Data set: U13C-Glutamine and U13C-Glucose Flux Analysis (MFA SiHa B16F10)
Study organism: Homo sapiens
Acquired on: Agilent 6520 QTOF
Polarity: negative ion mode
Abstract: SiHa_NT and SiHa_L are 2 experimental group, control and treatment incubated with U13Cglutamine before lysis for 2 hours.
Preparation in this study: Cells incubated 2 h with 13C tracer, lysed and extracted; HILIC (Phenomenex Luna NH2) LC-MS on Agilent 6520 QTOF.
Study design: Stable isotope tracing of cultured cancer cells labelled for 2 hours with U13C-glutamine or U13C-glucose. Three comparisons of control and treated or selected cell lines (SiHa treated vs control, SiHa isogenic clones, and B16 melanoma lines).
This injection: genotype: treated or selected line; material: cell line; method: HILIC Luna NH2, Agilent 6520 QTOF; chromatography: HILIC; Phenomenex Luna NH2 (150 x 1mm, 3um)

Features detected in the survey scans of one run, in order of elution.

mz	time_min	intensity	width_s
274.051	10.80	1.3e3	10
289.067	10.83	1.2e3	17
286.911	10.83	1.0e3	21
155.946	10.85	1.2e3	77
136.034	10.86	2.2e3	36
217.098	10.86	1.8e3	5
443.133	10.86	1.2e3	18
261.058	10.86	1.0e3	50
232.923	10.90	2.8e3	41
211.041	10.91	2.8e3	8
196.072	10.91	1.4e3	14
304.061	10.91	1.3e3	31
802.562	10.95	1.3e3	5
138.037	10.98	1.4e3	36
209.072	10.98	1.4e3	12
196.069	10.98	1.4e3	9
465.170	10.98	1.2e3	11
274.055	11.00	1.8e3	33
174.059	11.00	1.4e3	32
235.180	11.00	1.2e3	40
391.288	11.01	2.8e3	157
321.129	11.03	2.0e3	36
233.046	11.03	1.4e3	12
331.104	11.03	9.9e2	6
98.952	11.05	1.8e3	26
171.139	11.06	1.1e3	20
122.967	11.08	2.6e3	24
174.955	11.08	1.9e3	67
217.101	11.10	3.4e3	38
134.973	11.10	1.4e3	41
138.942	11.10	1.4e3	31
146.039	11.11	2.1e3	17
260.062	11.11	1.8e3	24
275.106	11.11	1.2e3	19
176.929	11.13	1.4e3	32
227.203	11.13	1.1e3	28
192.069	11.16	1.1e3	41
400.867	11.18	1.4e3	23
164.972	11.18	1.3e3	12
196.068	11.18	1.0e3	10
156.953	11.20	2.5e3	37
289.063	11.20	1.5e3	20
465.171	11.20	1.1e3	8
238.080	11.21	3.7e3	33
257.047	11.21	1.7e3	18
352.862	11.21	1.1e3	25
254.960	11.23	3.6e3	153
334.895	11.23	1.5e3	26
228.931	11.25	2.4e3	28
321.132	11.25	1.8e3	8
164.975	11.25	1.6e3	31
193.056	11.25	1.5e3	8
336.904	11.25	1.3e3	19
294.902	11.26	2.7e3	28
331.266	11.26	1.3e3	87
152.937	11.26	1.2e3	42
155.057	11.28	1.8e3	12
208.070	11.28	1.3e3	48
336.956	11.30	1.1e3	10
238.957	11.31	1.2e3	16
257.044	11.33	2.3e3	22
310.930	11.33	1.7e3	12
320.082	11.33	1.4e3	27
222.931	11.33	1.2e3	19
200.053	11.33	1.1e3	60
376.905	11.33	1.1e3	19
358.940	11.35	2.7e3	8
380.102	11.35	1.4e3	24
176.927	11.35	1.2e3	8
232.926	11.36	3.1e3	23
307.114	11.36	2.0e3	34
298.101	11.40	3.7e3	28
402.089	11.41	1.0e3	13
346.018	11.41	9.8e2	12
257.047	11.43	1.8e3	101
275.106	11.43	1.0e3	36
90.020	11.46	1.4e3	24
176.929	11.48	1.4e3	14
87.009	11.50	1.0e3	31
247.988	11.50	1.0e3	5
496.183	11.50	9.8e2	42
211.072	11.53	1.4e3	9
522.929	11.55	1.6e3	7
232.923	11.56	1.9e3	7
440.942	11.58	2.4e3	13
143.107	11.58	1.2e3	164
443.132	11.60	2.4e3	40
276.942	11.61	2.9e3	140
492.900	11.61	1.0e3	18
259.113	11.63	1.9e3	19
280.969	11.65	3.7e3	91
468.941	11.65	1.5e3	29
550.941	11.65	1.2e3	19
604.910	11.65	1.1e3	5
143.021	11.66	2.2e3	69
458.903	11.66	1.0e3	11
258.986	11.68	3.1e3	118
235.181	11.68	1.9e3	51
526.970	11.68	1.3e3	23
599.234	11.68	1.2e3	52
